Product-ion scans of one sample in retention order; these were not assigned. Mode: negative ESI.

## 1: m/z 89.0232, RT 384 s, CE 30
59.0126; 100
89.0233; 92
50.2933; 25

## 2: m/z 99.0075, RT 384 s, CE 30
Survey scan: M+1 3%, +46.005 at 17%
71.0126; 100
99.0076; 14
78.9643; 5
53.0019; 3
97.0625; 2

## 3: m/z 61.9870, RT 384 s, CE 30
61.9870; 100

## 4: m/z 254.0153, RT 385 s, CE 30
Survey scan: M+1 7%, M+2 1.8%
61.9870; 100

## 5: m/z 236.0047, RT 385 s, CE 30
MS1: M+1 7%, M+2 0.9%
61.9870; 100
142.9976; 10
173.0083; 1

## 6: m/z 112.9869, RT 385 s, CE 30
68.9944; 100
85.0285; 99
92.2177; 71
50.1319; 70
73.2074; 70

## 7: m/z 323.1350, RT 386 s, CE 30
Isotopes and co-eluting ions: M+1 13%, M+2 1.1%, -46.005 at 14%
292.9375; 100
133.8512; 94
158.0619; 82
80.9363; 74

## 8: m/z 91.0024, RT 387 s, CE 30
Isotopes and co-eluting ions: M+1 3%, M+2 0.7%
61.5449; 100
74.1890; 96

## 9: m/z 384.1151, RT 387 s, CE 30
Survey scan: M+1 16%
61.9871; 100
59.0124; 18
235.1183; 6
206.1014; 1

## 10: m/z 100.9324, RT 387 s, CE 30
100.9325; 100
73.0283; 18
59.0125; 4
77.0785; 3

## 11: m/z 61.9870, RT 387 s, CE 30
61.9870; 100

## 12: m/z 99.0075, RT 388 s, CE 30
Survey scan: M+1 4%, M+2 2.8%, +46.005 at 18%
71.0126; 100
99.0076; 15
78.9644; 5
97.0182; 3
65.0255; 3

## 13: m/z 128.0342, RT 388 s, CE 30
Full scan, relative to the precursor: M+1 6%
128.0343; 100
82.0287; 2
95.0311; 1
106.0785; 1

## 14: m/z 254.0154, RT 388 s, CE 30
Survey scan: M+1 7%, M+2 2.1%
61.9870; 100

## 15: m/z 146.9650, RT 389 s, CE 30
61.9870; 100
128.6123; 4
62.8845; 3
114.3656; 3
85.0282; 3
80.2919; 3
50.5202; 3

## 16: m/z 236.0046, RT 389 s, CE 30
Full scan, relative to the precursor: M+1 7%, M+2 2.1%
61.9870; 100
142.9976; 10
217.4014; 1
173.0082; 1

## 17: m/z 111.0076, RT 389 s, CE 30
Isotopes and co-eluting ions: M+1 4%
83.0126; 100
55.0178; 28
111.0080; 26
58.9666; 7

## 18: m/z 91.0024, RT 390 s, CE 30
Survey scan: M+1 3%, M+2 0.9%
62.1472; 100
79.1110; 83

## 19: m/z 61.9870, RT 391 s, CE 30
61.9870; 100

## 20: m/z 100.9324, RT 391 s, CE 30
100.9324; 100
73.0281; 9
59.0125; 6
50.0227; 4
69.9275; 4

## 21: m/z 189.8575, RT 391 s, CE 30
143.8642; 100
161.8749; 50
61.9870; 16
189.8574; 15
112.0395; 2
104.8506; 1
78.9793; 1

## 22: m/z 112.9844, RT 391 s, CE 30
68.9943; 100

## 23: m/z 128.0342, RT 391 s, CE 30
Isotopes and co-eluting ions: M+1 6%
128.0342; 100
82.0285; 1
68.0187; 1
116.8435; 1

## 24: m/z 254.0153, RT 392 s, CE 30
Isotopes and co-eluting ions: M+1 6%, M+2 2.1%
61.9870; 100
214.6643; 1

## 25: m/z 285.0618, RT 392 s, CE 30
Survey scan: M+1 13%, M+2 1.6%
285.0616; 100
153.0184; 96
109.0283; 23
152.0106; 9
153.0488; 1

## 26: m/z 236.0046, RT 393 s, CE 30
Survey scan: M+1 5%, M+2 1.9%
61.9870; 100
142.9976; 10
173.0083; 1

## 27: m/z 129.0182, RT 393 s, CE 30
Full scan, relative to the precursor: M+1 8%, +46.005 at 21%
67.0177; 100
96.9591; 33
57.0334; 29
129.0178; 19
76.9912; 16
64.9021; 15

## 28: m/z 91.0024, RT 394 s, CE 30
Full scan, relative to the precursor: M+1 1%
52.4370; 100
54.6357; 95
88.4981; 93
88.9992; 90
89.2141; 89

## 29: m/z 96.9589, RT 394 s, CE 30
96.9589; 100
79.9561; 6

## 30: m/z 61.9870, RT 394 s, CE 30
61.9870; 100

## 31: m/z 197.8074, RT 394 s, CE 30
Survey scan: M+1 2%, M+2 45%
197.8074; 100
162.8383; 96
160.8413; 37

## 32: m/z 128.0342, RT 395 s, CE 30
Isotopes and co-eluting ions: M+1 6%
128.0342; 100
82.0286; 2

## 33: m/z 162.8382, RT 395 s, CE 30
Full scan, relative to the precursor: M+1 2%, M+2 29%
162.8383; 100
119.0492; 1

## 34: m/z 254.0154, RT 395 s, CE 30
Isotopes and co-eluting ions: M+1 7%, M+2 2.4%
61.9870; 100
217.8499; 17
217.8826; 1

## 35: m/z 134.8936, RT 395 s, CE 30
134.8936; 100
99.9246; 2

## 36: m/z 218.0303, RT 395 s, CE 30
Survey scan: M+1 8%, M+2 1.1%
72.9918; 100
100.0028; 53
127.8692; 10
159.8593; 5

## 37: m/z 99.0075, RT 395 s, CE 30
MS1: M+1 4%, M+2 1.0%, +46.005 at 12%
71.0126; 100
99.0075; 9
53.0019; 3
78.9643; 2

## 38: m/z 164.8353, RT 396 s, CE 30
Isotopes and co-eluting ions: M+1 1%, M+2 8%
164.8355; 100
150.0267; 1
75.0075; 1
121.0284; 1

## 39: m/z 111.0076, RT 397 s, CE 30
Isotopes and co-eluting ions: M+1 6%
83.0126; 100
55.0177; 25
111.0076; 20
84.9608; 1

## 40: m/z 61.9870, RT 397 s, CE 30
61.9870; 100

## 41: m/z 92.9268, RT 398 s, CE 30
92.9268; 100
55.4520; 1
50.6697; 1

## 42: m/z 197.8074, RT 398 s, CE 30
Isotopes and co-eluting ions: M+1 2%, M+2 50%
197.8074; 100
162.8383; 92
160.8413; 34

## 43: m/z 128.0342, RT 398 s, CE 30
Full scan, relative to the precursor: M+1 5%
128.0343; 100
82.0282; 1

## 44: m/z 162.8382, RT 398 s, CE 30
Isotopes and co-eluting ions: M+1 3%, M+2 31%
162.8384; 100
103.0026; 1
119.0490; 1

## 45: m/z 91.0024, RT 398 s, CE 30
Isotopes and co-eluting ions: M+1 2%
54.5045; 100
69.6064; 100
60.4215; 95
88.8293; 93
55.8681; 88

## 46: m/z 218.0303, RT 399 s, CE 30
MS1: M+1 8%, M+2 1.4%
72.9918; 100
100.0028; 45

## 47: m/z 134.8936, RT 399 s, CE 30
134.8936; 100
99.9247; 2
75.0074; 1

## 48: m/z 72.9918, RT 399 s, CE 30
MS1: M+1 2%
72.9918; 100
54.9395; 2

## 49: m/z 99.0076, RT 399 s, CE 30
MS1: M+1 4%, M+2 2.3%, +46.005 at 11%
71.0126; 100
99.0077; 3
53.0022; 2
76.7390; 2
50.3075; 1
89.7712; 1

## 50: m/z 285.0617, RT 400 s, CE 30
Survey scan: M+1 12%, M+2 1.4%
285.0617; 100
152.0106; 81
153.0184; 57
108.0205; 52
109.0283; 13
151.0392; 3
163.0393; 2
165.0185; 2
133.0280; 1
123.0439; 1

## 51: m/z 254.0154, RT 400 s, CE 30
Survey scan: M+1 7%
61.9870; 100
217.8497; 13

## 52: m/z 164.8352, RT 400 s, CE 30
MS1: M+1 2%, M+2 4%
164.8355; 100
150.0267; 2
75.0075; 2
121.0280; 1
105.0182; 1
87.0073; 1

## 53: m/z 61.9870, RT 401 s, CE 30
61.9870; 100

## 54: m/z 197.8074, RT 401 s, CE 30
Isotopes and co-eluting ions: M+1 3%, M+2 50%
197.8074; 100
162.8383; 94
160.8413; 34
162.8057; 1

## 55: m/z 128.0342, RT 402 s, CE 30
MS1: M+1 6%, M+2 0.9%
128.0343; 100
82.0287; 2
59.3964; 1
50.6811; 1
77.1191; 1

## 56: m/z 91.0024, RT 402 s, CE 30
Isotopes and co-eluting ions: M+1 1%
68.2123; 100
81.2136; 93

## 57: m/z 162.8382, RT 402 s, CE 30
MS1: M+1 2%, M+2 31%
162.8383; 100
61.9870; 17

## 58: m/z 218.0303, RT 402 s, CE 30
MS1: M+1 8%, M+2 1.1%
72.9918; 100
100.0028; 56

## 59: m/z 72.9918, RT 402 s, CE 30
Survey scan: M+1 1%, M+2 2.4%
72.9918; 100
63.7429; 4
51.5717; 3

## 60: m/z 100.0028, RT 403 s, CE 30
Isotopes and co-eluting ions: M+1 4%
72.9918; 100

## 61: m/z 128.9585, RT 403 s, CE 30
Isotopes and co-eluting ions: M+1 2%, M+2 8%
57.0333; 100
67.0175; 94
66.9258; 58
91.1129; 58
59.9652; 51
55.0174; 50

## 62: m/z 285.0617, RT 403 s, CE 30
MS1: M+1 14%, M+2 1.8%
285.0618; 100
152.0106; 60
153.0184; 43
108.0205; 36
109.0283; 8
151.0393; 2
165.0185; 2
163.0394; 2

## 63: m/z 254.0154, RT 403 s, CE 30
219.3800; 100
170.0436; 54
170.6563; 51
65.1837; 49
99.3957; 49
55.8594; 47
140.4432; 46

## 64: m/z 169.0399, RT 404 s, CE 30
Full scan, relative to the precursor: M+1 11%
169.0400; 100
169.0057; 1
169.0836; 1
169.0126; 1
169.0667; 1
169.0749; 1

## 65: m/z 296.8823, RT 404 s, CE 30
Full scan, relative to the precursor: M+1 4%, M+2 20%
128.9585; 100
111.5831; 1
143.0149; 1
74.1487; 1
137.5161; 1

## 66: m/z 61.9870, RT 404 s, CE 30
61.9870; 100

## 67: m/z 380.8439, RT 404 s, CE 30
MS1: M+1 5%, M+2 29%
128.9585; 100
218.3526; 2
218.3313; 1
96.5395; 1

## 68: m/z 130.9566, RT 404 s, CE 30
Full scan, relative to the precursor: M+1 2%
112.4742; 100
97.1980; 80

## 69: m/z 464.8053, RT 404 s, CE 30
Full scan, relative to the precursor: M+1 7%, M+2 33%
128.9585; 100
212.9208; 4
96.9589; 2

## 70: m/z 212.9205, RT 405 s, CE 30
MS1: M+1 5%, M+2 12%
128.9585; 100
64.9690; 16
149.1150; 15
185.0347; 12
147.0998; 5
63.9614; 4

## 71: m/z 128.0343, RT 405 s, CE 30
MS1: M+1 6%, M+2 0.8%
128.0342; 100
82.0283; 2
51.6110; 1

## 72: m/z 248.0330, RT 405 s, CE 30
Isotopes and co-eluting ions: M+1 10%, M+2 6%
164.0709; 100
147.0442; 20
72.0078; 5

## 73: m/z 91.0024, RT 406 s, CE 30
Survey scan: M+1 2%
70.2714; 100
64.1054; 85

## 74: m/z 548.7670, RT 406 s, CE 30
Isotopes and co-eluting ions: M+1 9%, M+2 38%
128.9585; 100
296.8838; 7
212.9210; 5
115.0539; 1

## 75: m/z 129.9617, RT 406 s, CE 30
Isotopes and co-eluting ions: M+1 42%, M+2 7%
96.7944; 100
58.1713; 100
55.1427; 97
65.5406; 90
56.2308; 89
52.7935; 89
53.4629; 88
85.4385; 87
73.1027; 83

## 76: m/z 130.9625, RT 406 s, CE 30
127.4550; 100
74.9478; 99
59.6537; 83
58.6321; 81
50.8238; 79

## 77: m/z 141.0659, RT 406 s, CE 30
81.0446; 100
61.2652; 18
130.3766; 17
80.5996; 17
70.7240; 17
100.6741; 16
118.8892; 16
120.1321; 15

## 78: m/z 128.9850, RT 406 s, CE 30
56.9896; 100
82.0558; 95
116.3234; 90
79.2769; 87
75.2026; 85
70.2090; 84
51.4905; 82
79.8168; 78

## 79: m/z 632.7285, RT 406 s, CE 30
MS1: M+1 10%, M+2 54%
128.9585; 100
296.8828; 13
212.9204; 6

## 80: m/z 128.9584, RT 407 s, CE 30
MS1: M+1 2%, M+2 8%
75.7911; 100
80.0053; 98
120.5077; 94

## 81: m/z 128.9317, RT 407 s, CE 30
67.0177; 100
84.9881; 90
68.0240; 76

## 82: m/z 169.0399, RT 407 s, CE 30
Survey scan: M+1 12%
169.0399; 100
134.9738; 1
140.1551; 1
112.9166; 1

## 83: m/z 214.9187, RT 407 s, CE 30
128.9589; 100
130.9558; 97
83.7633; 17
78.7900; 15
67.1888; 15
59.1446; 13
160.2358; 13
83.6912; 12

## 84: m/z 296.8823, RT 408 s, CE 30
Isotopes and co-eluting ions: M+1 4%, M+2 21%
128.9585; 100
128.9817; 1

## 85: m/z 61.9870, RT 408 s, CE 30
61.9870; 100

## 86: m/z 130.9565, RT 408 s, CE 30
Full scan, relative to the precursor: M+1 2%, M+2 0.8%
126.3876; 100
84.5436; 92
72.9767; 86
108.5882; 85
76.1041; 79

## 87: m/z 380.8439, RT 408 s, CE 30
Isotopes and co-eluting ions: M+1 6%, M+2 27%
128.9585; 100
213.2536; 2
212.9208; 1
128.9823; 1

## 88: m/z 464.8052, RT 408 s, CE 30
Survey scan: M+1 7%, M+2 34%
128.9585; 100
212.9207; 4
296.8827; 2

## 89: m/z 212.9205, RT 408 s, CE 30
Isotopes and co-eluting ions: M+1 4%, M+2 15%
128.9585; 100
149.1157; 3
64.9690; 2

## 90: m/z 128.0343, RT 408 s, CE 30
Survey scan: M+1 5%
128.0343; 100
82.0286; 2
55.1870; 1
56.6276; 1
84.3153; 1

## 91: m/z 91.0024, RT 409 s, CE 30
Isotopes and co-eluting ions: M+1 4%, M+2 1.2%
70.2538; 100
65.0378; 93
76.7214; 86

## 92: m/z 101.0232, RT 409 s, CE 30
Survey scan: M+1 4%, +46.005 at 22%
73.0283; 100
59.0127; 82
101.0235; 79
53.9983; 53

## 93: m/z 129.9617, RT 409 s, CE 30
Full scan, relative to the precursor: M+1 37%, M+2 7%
86.8194; 100
51.3767; 99
59.9728; 84

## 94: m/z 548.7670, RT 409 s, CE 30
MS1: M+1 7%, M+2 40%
128.9585; 100
296.8828; 7
212.9206; 5
128.9811; 2

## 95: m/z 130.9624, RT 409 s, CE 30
61.5908; 100
51.0706; 74

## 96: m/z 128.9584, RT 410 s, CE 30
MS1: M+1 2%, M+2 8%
115.1057; 100
69.9471; 90
107.6731; 89
57.4389; 86

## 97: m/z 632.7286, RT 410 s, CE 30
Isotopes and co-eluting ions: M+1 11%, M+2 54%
128.9585; 100
296.8825; 13
212.9209; 6
128.9818; 1

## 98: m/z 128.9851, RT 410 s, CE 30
116.5430; 100

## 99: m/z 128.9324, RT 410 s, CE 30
81.1189; 100
81.2234; 87
52.8320; 87
85.5921; 86
50.9502; 82
57.1737; 81
63.6122; 81
53.7753; 80
65.2425; 77

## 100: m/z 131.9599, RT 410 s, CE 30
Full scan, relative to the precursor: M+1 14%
126.3892; 100
55.0753; 95
91.9983; 95
64.2124; 92
55.9097; 83

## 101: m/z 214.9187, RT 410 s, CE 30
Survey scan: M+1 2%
128.9587; 100
130.9563; 97
197.9911; 5

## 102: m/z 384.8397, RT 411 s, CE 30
128.9584; 100
130.9563; 90
217.3660; 13
217.3445; 9
84.1232; 6
130.9007; 6
177.6888; 6
54.1172; 5

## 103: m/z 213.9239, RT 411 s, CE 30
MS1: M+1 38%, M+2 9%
129.9619; 100
128.9586; 16
210.5506; 12
81.7089; 12
99.1768; 11
56.3727; 10

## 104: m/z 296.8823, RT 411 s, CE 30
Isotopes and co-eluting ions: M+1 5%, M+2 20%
128.9585; 100

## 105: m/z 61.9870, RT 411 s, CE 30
61.9870; 100

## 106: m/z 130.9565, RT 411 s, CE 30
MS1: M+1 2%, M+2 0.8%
82.3586; 100
101.6086; 88
55.9058; 87
57.1333; 84
87.4703; 80
55.2364; 76

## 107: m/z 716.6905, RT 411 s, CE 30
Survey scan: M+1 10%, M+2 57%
128.9585; 100
296.8823; 23
212.9202; 8
380.8427; 4
128.9353; 1

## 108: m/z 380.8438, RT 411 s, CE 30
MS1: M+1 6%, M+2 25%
128.9585; 100
213.2544; 3
212.9207; 1
128.9809; 1

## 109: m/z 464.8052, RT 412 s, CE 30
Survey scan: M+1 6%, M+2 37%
128.9585; 100
212.9212; 3
296.8830; 2

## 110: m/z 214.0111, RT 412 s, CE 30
129.9622; 100
130.0861; 86
128.9584; 23
71.9283; 13
128.0343; 12

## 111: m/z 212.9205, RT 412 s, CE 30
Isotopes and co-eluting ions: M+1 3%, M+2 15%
128.9585; 100

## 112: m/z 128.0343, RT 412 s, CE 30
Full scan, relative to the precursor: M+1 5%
128.0343; 100
82.0282; 3

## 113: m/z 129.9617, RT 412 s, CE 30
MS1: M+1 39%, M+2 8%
116.7887; 100
96.0432; 86
54.0038; 83
74.7299; 83

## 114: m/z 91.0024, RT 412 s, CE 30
73.2861; 100
64.7821; 88
64.9682; 80
61.4010; 76

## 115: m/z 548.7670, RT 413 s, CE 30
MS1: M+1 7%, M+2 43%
128.9585; 100
296.8827; 7
212.9206; 6

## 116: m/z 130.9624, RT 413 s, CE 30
112.3087; 100
83.8805; 79

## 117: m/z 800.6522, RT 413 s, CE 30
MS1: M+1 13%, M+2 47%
128.9585; 100
296.8822; 25
380.8433; 9
212.9206; 8
215.1980; 2

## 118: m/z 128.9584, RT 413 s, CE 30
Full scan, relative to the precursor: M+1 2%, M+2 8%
53.8821; 100
119.7394; 91
90.3264; 79
55.6121; 79
75.6075; 77

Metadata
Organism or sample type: Arabidopsis thaliana
MS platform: Thermo Q Exactive HF hybrid Orbitrap
Material: plant tissue
Method: HILIC amide, negative mode
Title: Arabidopsis Nit1 knockout metabolomics
